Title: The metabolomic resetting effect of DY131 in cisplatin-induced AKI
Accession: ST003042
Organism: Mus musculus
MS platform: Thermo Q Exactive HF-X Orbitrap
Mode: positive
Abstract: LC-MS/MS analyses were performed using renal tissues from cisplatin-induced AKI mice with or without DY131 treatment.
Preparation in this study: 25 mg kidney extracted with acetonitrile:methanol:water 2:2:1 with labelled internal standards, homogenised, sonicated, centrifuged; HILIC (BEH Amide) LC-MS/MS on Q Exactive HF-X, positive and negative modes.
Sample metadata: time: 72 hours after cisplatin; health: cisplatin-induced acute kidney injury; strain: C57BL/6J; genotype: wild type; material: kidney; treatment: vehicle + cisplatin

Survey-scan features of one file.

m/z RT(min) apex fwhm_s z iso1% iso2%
87.1 0.34 8.3e5 12 - - -
133.1 0.37 8.9e5 3 - - -
369.3 0.43 6.6e5 4 - - -
134.1 0.48 2.4e7 4 1 9 -
175.1 0.48 1.1e6 4 1 10 -
132.0 0.48 7.0e5 3 - - -
106.1 0.48 4.2e5 4 - - -
663.4 0.51 3.7e6 3 1 46 9
850.2 0.51 1.2e6 3 1 84 -
536.2 0.51 1.0e6 3 1 54 -
610.2 0.51 8.7e5 5 - - -
924.3 0.51 8.6e5 3 1 94 -
680.5 0.51 6.0e5 3 1 57 -
812.7 0.51 5.1e5 3 1 57 -
998.3 0.51 5.1e5 3 - - -
682.5 0.52 2.0e6 4 1 42 -
730.5 0.52 1.7e6 4 1 56 25
533.3 0.52 1.7e6 3 1 37 -
337.3 0.52 1.4e6 5 - - -
684.6 0.52 9.7e5 4 1 48 30
355.1 0.52 9.4e5 4 1 27 16
776.2 0.52 9.2e5 3 1 72 -
371.1 0.52 8.6e5 4 - - -
658.5 0.52 7.8e5 5 1 41 26
197.1 0.52 6.1e5 5 - - -
706.5 0.52 5.7e5 4 1 51 -
322.1 0.52 4.7e5 4 - - -
429.4 0.54 1.2e6 4 - - -
446.4 0.54 1.1e6 4 - - -
430.4 0.54 9.4e5 4 1 27 -
408.3 0.54 6.4e5 6 - - -
718.6 0.54 6.3e5 3 - - -
313.3 0.54 5.5e5 5 - - -
338.3 0.55 7.9e6 3 - - -
646.6 0.55 3.6e6 3 1 47 -
628.6 0.55 3.5e6 3 1 47 -
630.6 0.55 1.2e6 3 1 43 -
648.6 0.55 1.1e6 3 1 46 -
602.6 0.55 1.1e6 3 - - -
626.6 0.55 5.2e5 3 - - -
